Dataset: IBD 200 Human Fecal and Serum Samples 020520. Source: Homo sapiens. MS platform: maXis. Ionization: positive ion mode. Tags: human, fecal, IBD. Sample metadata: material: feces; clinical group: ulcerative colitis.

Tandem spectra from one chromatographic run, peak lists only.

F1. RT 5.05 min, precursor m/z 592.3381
ions:
  87.0446: 38
  89.0604: 70
  102.0682: 34
  124.0812: 59
  133.0860: 100
  146.0936: 46
  166.0900: 41
  177.1119: 100
  188.1047: 35
  221.1413: 59

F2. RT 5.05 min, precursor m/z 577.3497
ions:
  89.0600: 74
  102.0683: 30
  124.0795: 45
  133.0865: 100
  144.0758: 15
  146.0916: 15
  166.0907: 27
  168.1077: 17
  177.1124: 58
  210.1166: 21

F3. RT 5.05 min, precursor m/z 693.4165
ions:
  89.0597: 45
  102.0679: 41
  124.0806: 24
  133.0862: 100
  144.0782: 23
  155.0998: 18
  166.0903: 15
  168.1070: 14
  177.1120: 54
  221.1419: 25

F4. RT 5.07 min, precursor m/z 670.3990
ions:
  89.0597: 54
  102.0673: 50
  124.0804: 30
  133.0863: 100
  144.0771: 17
  146.0939: 20
  166.0901: 35
  177.1121: 54
  188.1053: 27
  221.1406: 27

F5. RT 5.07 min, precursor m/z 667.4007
ions:
  89.0600: 61
  102.0683: 21
  124.0806: 42
  133.0857: 100
  144.0769: 31
  146.0935: 31
  155.0993: 24
  177.1131: 82
  188.1014: 18
  221.1363: 21

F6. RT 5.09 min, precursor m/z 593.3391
ions:
  89.0601: 69
  102.0670: 48
  124.0807: 80
  133.0856: 100
  144.0776: 39
  155.0982: 27
  166.0904: 20
  177.1116: 78
  188.1010: 28
  591.3185: 20

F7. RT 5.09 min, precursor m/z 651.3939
ions:
  89.0599: 50
  102.0672: 30
  124.0807: 56
  133.0869: 100
  144.0770: 33
  155.0987: 32
  166.0918: 31
  177.1125: 49
  188.1051: 24
  221.1403: 26

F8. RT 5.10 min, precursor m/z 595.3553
ions:
  89.0602: 69
  102.0677: 55
  124.0811: 28
  133.0863: 100
  146.0940: 29
  155.0980: 19
  166.0905: 23
  177.1130: 44
  188.1032: 44
  593.3324: 23

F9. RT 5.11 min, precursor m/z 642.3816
ions:
  89.0599: 31
  102.0674: 14
  124.0815: 27
  133.0860: 100
  144.0772: 25
  155.0994: 16
  166.0904: 33
  177.1132: 42
  188.1049: 17
  221.1413: 15

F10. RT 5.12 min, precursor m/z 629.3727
ions:
  89.0605: 84
  102.0679: 28
  124.0816: 24
  133.0860: 100
  144.0778: 24
  146.0929: 18
  155.0997: 22
  166.0887: 17
  177.1130: 37
  188.1008: 16

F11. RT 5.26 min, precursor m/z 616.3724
ions:
  89.0597: 46
  102.0675: 25
  124.0812: 27
  133.0859: 100
  144.0785: 14
  146.0959: 34
  168.1094: 18
  177.1120: 44
  191.7691: 12
  210.1168: 15

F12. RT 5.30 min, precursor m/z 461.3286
ions:
  400.0747: 4
  461.3251: 100

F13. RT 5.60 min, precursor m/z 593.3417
ions:
  80.0550: 7
  89.0596: 10
  133.0838: 10
  180.1022: 100
  181.1039: 15
  221.1420: 6
  303.1702: 51
  343.1642: 25
  344.1692: 17
  468.2433: 10

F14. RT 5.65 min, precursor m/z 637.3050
ions:
  89.0599: 15
  224.0666: 57
  313.1503: 16
  315.1698: 11
  335.1353: 100
  336.1406: 17
  337.1483: 23
  347.1292: 33
  348.1348: 12
  637.2979: 24

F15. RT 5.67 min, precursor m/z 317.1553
ions:
  124.0740: 7
  180.1011: 100
  181.1060: 8
  204.0333: 18
  206.0491: 10
  207.0491: 5
  222.0434: 21
  224.0597: 19
  240.0540: 23
  242.0734: 7

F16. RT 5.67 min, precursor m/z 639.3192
ions:
  177.1126: 17
  224.0658: 53
  313.1526: 23
  335.1329: 100
  336.1366: 17
  337.1483: 15
  347.1328: 45
  348.1366: 10
  619.3081: 14
  639.3121: 35

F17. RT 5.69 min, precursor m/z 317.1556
ions:
  121.0972: 6
  124.0771: 9
  180.1015: 100
  204.0317: 19
  222.0441: 16
  224.0593: 7
  240.0534: 18
  242.0723: 7
  303.1675: 10
  315.3401: 16

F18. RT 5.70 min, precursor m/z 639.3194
ions:
  224.0673: 31
  225.0684: 9
  313.1530: 24
  335.1337: 100
  336.1366: 17
  337.1512: 24
  347.1330: 46
  349.1458: 9
  637.2916: 16
  639.3122: 26

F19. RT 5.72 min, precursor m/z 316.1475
ions:
  124.0764: 14
  180.1014: 100
  181.1087: 8
  204.0339: 16
  206.0461: 9
  222.0464: 12
  224.0604: 14
  240.0526: 30
  242.0716: 9
  314.3416: 26

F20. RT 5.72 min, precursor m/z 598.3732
ions:
  124.0760: 2
  126.0917: 2
  180.1021: 100
  181.1054: 16
  182.1077: 3
  303.1701: 18
  304.1736: 8
  305.1831: 6
  345.1764: 2
  470.2621: 3

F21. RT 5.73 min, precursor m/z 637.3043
ions:
  89.0595: 8
  224.0671: 35
  313.1512: 13
  335.1357: 100
  336.1358: 15
  337.1515: 10
  347.1331: 54
  367.1535: 10
  617.2944: 9
  637.2949: 36

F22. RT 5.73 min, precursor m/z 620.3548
ions:
  202.0846: 45
  313.1514: 38
  315.1667: 56
  327.1669: 19
  393.9709: 19
  475.9925: 17
  477.9923: 38
  540.0064: 100
  558.0150: 37
  617.3269: 16

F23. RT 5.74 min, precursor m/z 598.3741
ions:
  124.0766: 2
  126.0911: 3
  180.1022: 100
  181.1051: 17
  182.1069: 3
  303.1712: 23
  304.1732: 8
  305.1817: 9
  345.1794: 3
  470.2640: 5

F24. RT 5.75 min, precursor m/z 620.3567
ions:
  202.0834: 20
  315.1676: 16
  393.9688: 14
  413.9790: 15
  455.9854: 19
  475.9965: 18
  477.9912: 29
  540.0045: 100
  541.0083: 15
  558.0155: 29

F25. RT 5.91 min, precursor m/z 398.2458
ions:
  121.1016: 12
  157.0196: 6
  161.1317: 5
  235.1687: 5
  398.2419: 100

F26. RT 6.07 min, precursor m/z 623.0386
ions:
  331.9532: 12
  393.9709: 15
  415.9717: 15
  455.9868: 17
  475.9923: 21
  477.9897: 34
  540.0065: 95
  541.0089: 12
  558.0168: 27
  623.0319: 100

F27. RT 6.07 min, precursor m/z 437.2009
ions:
  123.0805: 100
  188.0464: 68
  215.1872: 63

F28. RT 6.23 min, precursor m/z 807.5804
ions:
  357.2793: 3
  415.2831: 100
  416.2872: 24
  417.2879: 5
  433.2915: 11
  434.2949: 2
  807.5782: 1

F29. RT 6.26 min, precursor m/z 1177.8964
ions:
  357.2798: 74
  358.2832: 19
  375.2901: 36
  376.2930: 10
  393.2999: 7
  767.5818: 10
  768.5861: 5
  785.5929: 100
  786.5962: 52
  787.6002: 15

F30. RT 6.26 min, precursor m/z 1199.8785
ions:
  415.2825: 77
  416.2862: 20
  417.2896: 3
  433.2934: 8
  434.2964: 2
  608.4190: 2
  807.5745: 100
  808.5777: 49
  809.5808: 14
  810.5833: 3
